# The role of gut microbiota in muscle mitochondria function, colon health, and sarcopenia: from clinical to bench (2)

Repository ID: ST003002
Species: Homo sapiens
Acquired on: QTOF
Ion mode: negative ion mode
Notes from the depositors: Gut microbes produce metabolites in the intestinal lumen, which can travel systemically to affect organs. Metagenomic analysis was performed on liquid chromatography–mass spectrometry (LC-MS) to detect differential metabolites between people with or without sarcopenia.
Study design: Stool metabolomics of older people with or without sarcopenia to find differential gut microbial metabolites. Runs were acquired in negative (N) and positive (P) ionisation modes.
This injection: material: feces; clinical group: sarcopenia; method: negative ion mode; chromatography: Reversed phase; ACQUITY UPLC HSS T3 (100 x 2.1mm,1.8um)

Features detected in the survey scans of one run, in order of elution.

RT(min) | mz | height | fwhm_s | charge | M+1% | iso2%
8.10 | 201.905 | 3.5e2 | 6 | - | - | -
8.10 | 473.218 | 3.2e2 | 2 | - | - | -
8.11 | 495.367 | 7.8e2 | 3 | - | - | -
8.11 | 471.322 | 4.6e2 | 3 | - | - | -
8.11 | 101.002 | 4.1e2 | 24 | - | - | -
8.11 | 634.888 | 3.4e2 | 42 | - | - | -
8.12 | 427.261 | 9.3e2 | 3 | - | - | -
8.12 | 284.931 | 2.7e2 | 10 | - | - | -
8.12 | 500.912 | 2.6e2 | 3 | - | - | -
8.14 | 315.253 | 9.7e2 | 3 | - | - | -
8.14 | 899.510 | 6.3e2 | 2 | - | - | -
8.14 | 536.228 | 5.2e2 | 4 | - | - | -
8.15 | 520.264 | 4.9e2 | 4 | - | - | -
8.15 | 602.198 | 4.1e2 | 3 | - | - | -
8.16 | 501.255 | 4.4e2 | 2 | - | - | -
8.17 | 496.219 | 6.4e2 | 5 | - | - | -
8.17 | 537.322 | 3.1e2 | 8 | - | - | -
8.19 | 247.892 | 6.1e2 | 21 | - | - | -
8.19 | 393.265 | 4.7e2 | 2 | - | - | -
8.19 | 159.939 | 2.9e2 | 6 | - | - | -
8.20 | 241.181 | 7.7e2 | 23 | - | - | -
8.20 | 279.767 | 3.7e2 | 3 | - | - | -
8.20 | 191.857 | 3.6e2 | 4 | - | - | -
8.21 | 199.170 | 4.9e2 | 11 | - | - | -
8.21 | 650.865 | 3.1e2 | 17 | - | - | -
8.21 | 119.947 | 3.4e2 | 5 | - | - | -
8.22 | 523.308 | 4.4e2 | 9 | - | - | -
8.22 | 255.196 | 3.0e2 | 14 | - | - | -
8.23 | 183.175 | 6.3e2 | 28 | - | - | -
8.24 | 285.206 | 4.4e2 | 2 | - | - | -
8.24 | 244.199 | 3.8e2 | 6 | - | - | -
8.25 | 529.866 | 3.7e2 | 39 | - | - | -
8.26 | 487.341 | 7.8e2 | 3 | - | - | -
8.26 | 473.287 | 6.4e2 | 3 | - | - | -
8.26 | 487.271 | 4.5e2 | 4 | - | - | -
8.26 | 576.187 | 8.1e2 | 2 | - | - | -
8.26 | 531.200 | 6.4e2 | 4 | - | - | -
8.26 | 555.221 | 4.6e2 | 3 | - | - | -
8.27 | 879.632 | 1.2e3 | 3 | 1 | 56 | -
8.27 | 516.148 | 5.2e2 | 4 | - | - | -
8.27 | 884.518 | 4.9e2 | 3 | - | - | -
8.27 | 511.233 | 4.3e2 | 3 | - | - | -
8.28 | 556.120 | 4.5e2 | 3 | - | - | -
8.28 | 191.857 | 3.4e2 | 2 | - | - | -
8.28 | 518.146 | 3.4e2 | 3 | - | - | -
8.28 | 500.911 | 2.9e2 | 5 | - | - | -
8.29 | 573.194 | 9.6e2 | 4 | - | - | -
8.29 | 82.954 | 5.2e2 | 11 | - | - | -
8.29 | 539.244 | 3.8e2 | 3 | - | - | -
8.30 | 554.122 | 1.0e3 | 4 | - | - | -
8.30 | 552.124 | 9.9e2 | 4 | - | - | -
8.30 | 493.292 | 5.1e2 | 11 | - | - | -
8.30 | 821.530 | 4.3e2 | 2 | - | - | -
8.30 | 983.989 | 3.4e2 | 33 | - | - | -
8.31 | 434.266 | 8.6e2 | 3 | - | - | -
8.31 | 516.306 | 5.5e2 | 10 | - | - | -
8.31 | 145.865 | 4.1e2 | 3 | - | - | -
8.31 | 850.607 | 7.8e2 | 2 | 1 | 69 | -
8.32 | 803.542 | 5.3e2 | 2 | - | - | -
8.32 | 487.200 | 4.2e2 | 2 | - | - | -
8.32 | 634.888 | 3.1e2 | 6 | - | - | -
8.32 | 768.861 | 2.7e2 | 4 | - | - | -
8.33 | 237.222 | 7.1e2 | 7 | - | - | -
8.34 | 826.613 | 3.6e2 | 2 | - | - | -
8.35 | 895.660 | 1.1e3 | 3 | 1 | 85 | 40
8.35 | 351.229 | 1.1e3 | 3 | - | - | -
8.35 | 435.329 | 1.0e3 | 4 | - | - | -
8.35 | 534.266 | 9.0e2 | 4 | - | - | -
8.35 | 535.266 | 6.7e2 | 3 | - | - | -
8.35 | 498.325 | 5.3e2 | 3 | - | - | -
8.35 | 353.227 | 5.2e2 | 2 | - | - | -
8.35 | 311.222 | 3.6e2 | 3 | - | - | -
8.36 | 132.900 | 1.1e3 | 8 | - | - | -
8.36 | 534.302 | 8.9e2 | 4 | 1 | 45 | -
8.36 | 474.246 | 6.0e2 | 5 | - | - | -
8.36 | 494.294 | 5.7e2 | 5 | - | - | -
8.36 | 503.260 | 5.2e2 | 4 | - | - | -
8.36 | 550.108 | 3.9e2 | 4 | - | - | -
8.37 | 171.139 | 5.2e2 | 9 | - | - | -
8.37 | 495.300 | 4.7e2 | 4 | - | - | -
8.37 | 576.252 | 4.1e2 | 4 | - | - | -
8.37 | 556.283 | 2.8e2 | 3 | - | - | -
8.38 | 518.338 | 3.9e2 | 3 | - | - | -
8.38 | 471.271 | 3.5e2 | 4 | - | - | -
8.39 | 201.802 | 4.5e2 | 43 | - | - | -
8.40 | 164.836 | 5.3e2 | 21 | - | - | -
8.41 | 495.367 | 5.9e2 | 3 | - | - | -
8.41 | 143.868 | 3.1e2 | 4 | - | - | -
8.42 | 427.260 | 9.9e2 | 7 | - | - | -
8.43 | 172.884 | 4.3e2 | 17 | - | - | -
8.44 | 183.175 | 4.2e2 | 12 | - | - | -
8.44 | 221.843 | 3.5e2 | 15 | - | - | -
8.44 | 178.834 | 2.3e2 | 3 | - | - | -
8.45 | 265.216 | 9.6e2 | 3 | - | - | -
8.45 | 567.297 | 7.9e2 | 6 | - | - | -
8.45 | 59.015 | 6.5e2 | 54 | - | - | -
8.46 | 309.205 | 1.1e3 | 4 | - | - | -
8.46 | 192.958 | 5.2e2 | 23 | - | - | -
8.46 | 255.821 | 5.0e2 | 35 | - | - | -
8.46 | 101.925 | 4.2e2 | 81 | - | - | -
8.47 | 433.331 | 7.1e2 | 4 | - | - | -
8.47 | 243.790 | 4.0e2 | 35 | - | - | -
8.47 | 279.766 | 3.3e2 | 3 | - | - | -
8.47 | 212.911 | 2.7e2 | 3 | - | - | -
8.48 | 255.232 | 6.3e2 | 3 | - | - | -
8.48 | 170.887 | 6.1e2 | 36 | - | - | -
8.48 | 485.302 | 5.7e2 | 3 | - | - | -
8.48 | 143.991 | 3.7e2 | 7 | - | - | -
8.48 | 422.266 | 3.7e2 | 3 | - | - | -
8.48 | 537.256 | 3.6e2 | 2 | - | - | -
8.48 | 160.935 | 3.3e2 | 3 | - | - | -
8.49 | 219.845 | 5.6e2 | 31 | - | - | -
8.49 | 552.201 | 5.2e2 | 2 | - | - | -
8.49 | 512.320 | 4.7e2 | 3 | - | - | -
8.49 | 244.199 | 4.6e2 | 18 | - | - | -
8.50 | 453.232 | 2.7e2 | 5 | - | - | -
8.51 | 281.248 | 3.5e2 | 14 | - | - | -
8.51 | 60.988 | 2.9e2 | 4 | - | - | -
8.51 | 141.017 | 1.1e3 | 51 | - | - | -
8.51 | 198.907 | 4.1e2 | 15 | - | - | -
8.53 | 241.181 | 8.7e2 | 27 | - | - | -
8.54 | 257.819 | 5.4e2 | 24 | - | - | -
8.55 | 225.926 | 1.0e3 | 17 | - | - | -
8.56 | 102.924 | 3.9e2 | 28 | - | - | -
8.56 | 554.342 | 3.0e2 | 2 | - | - | -
8.56 | 211.000 | 2.7e2 | 5 | - | - | -
8.56 | 195.933 | 5.1e2 | 45 | - | - | -
8.56 | 145.865 | 3.1e2 | 6 | - | - | -
8.57 | 768.861 | 4.1e2 | 20 | - | - | -
8.58 | 433.331 | 4.6e2 | 2 | - | - | -
8.59 | 567.296 | 3.3e2 | 2 | - | - | -
8.60 | 218.876 | 7.5e2 | 17 | - | - | -
8.61 | 634.888 | 3.7e2 | 13 | - | - | -
8.61 | 479.246 | 3.6e2 | 3 | - | - | -
8.61 | 119.947 | 3.8e2 | 10 | - | - | -
8.62 | 211.946 | 8.2e2 | 14 | - | - | -
8.62 | 216.880 | 8.0e2 | 51 | - | - | -
8.63 | 415.280 | 6.2e2 | 4 | - | - | -
8.65 | 516.306 | 4.8e2 | 5 | - | - | -
8.66 | 293.248 | 6.8e2 | 4 | - | - | -
8.66 | 159.939 | 3.6e2 | 34 | - | - | -
8.67 | 114.949 | 3.3e2 | 24 | - | - | -
8.68 | 337.238 | 6.9e2 | 6 | - | - | -
8.68 | 927.542 | 4.2e2 | 2 | - | - | -
8.68 | 534.279 | 3.7e2 | 3 | - | - | -
8.69 | 510.235 | 6.2e2 | 4 | - | - | -
8.69 | 592.194 | 4.5e2 | 2 | - | - | -
8.69 | 500.913 | 2.6e2 | 5 | - | - | -
8.70 | 311.222 | 4.9e2 | 5 | - | - | -
8.70 | 60.988 | 2.6e2 | 3 | - | - | -
8.75 | 247.892 | 3.9e2 | 36 | - | - | -
8.75 | 172.883 | 3.5e2 | 9 | - | - | -
8.75 | 201.025 | 5.5e2 | 52 | - | - | -
8.76 | 480.308 | 5.1e2 | 4 | - | - | -
8.77 | 271.227 | 9.3e2 | 5 | - | - | -
8.77 | 530.299 | 7.5e2 | 4 | - | - | -
8.77 | 199.902 | 5.9e2 | 34 | - | - | -
8.77 | 612.258 | 5.4e2 | 4 | - | - | -
8.78 | 497.292 | 9.8e2 | 6 | 1 | 29 | -
8.79 | 481.261 | 5.5e2 | 5 | - | - | -
8.82 | 211.946 | 7.4e2 | 18 | - | - | -
8.82 | 373.273 | 7.4e2 | 4 | - | - | -
8.82 | 197.190 | 4.5e2 | 34 | - | - | -
8.83 | 537.323 | 8.9e2 | 7 | - | - | -
8.83 | 323.222 | 8.6e2 | 7 | - | - | -
8.83 | 279.232 | 6.5e2 | 8 | - | - | -
8.83 | 212.911 | 2.8e2 | 6 | - | - | -
8.85 | 210.949 | 7.1e2 | 18 | - | - | -
8.85 | 538.326 | 3.0e2 | 5 | - | - | -
8.86 | 251.200 | 3.6e2 | 5 | - | - | -
8.87 | 770.861 | 3.9e2 | 34 | - | - | -
8.87 | 226.978 | 2.7e2 | 8 | - | - | -
8.89 | 313.237 | 1.0e3 | 4 | - | - | -
8.90 | 198.907 | 4.9e2 | 15 | - | - | -
8.91 | 500.912 | 3.3e2 | 13 | - | - | -
8.92 | 455.246 | 1.2e3 | 6 | 1 | 33 | -
8.92 | 143.991 | 3.4e2 | 15 | - | - | -
8.95 | 355.263 | 5.6e2 | 21 | - | - | -
8.95 | 60.988 | 4.6e2 | 12 | - | - | -
8.97 | 172.884 | 2.9e2 | 7 | - | - | -
9.01 | 243.195 | 2.9e2 | 2 | - | - | -
9.02 | 101.002 | 5.8e2 | 51 | - | - | -
9.02 | 160.935 | 3.8e2 | 48 | - | - | -
9.04 | 536.206 | 4.0e2 | 3 | - | - | -
9.05 | 82.954 | 4.1e2 | 4 | - | - | -
9.05 | 241.793 | 3.9e2 | 11 | - | - | -
9.07 | 466.292 | 3.7e2 | 4 | - | - | -
9.08 | 269.212 | 1.0e3 | 4 | - | - | -
9.08 | 226.977 | 3.2e2 | 10 | - | - | -
9.08 | 143.991 | 2.7e2 | 12 | - | - | -
9.09 | 429.296 | 4.9e2 | 6 | - | - | -
9.10 | 212.910 | 3.4e2 | 12 | - | - | -
9.11 | 471.345 | 7.5e2 | 2 | - | - | -
9.11 | 255.196 | 5.4e2 | 53 | - | - | -
9.13 | 345.243 | 7.3e2 | 26 | - | - | -
9.15 | 539.339 | 4.5e2 | 10 | - | - | -
9.17 | 371.257 | 7.1e2 | 3 | - | - | -
9.17 | 119.947 | 3.9e2 | 60 | - | - | -
9.19 | 201.802 | 3.5e2 | 5 | - | - | -
9.20 | 293.211 | 4.5e2 | 5 | - | - | -
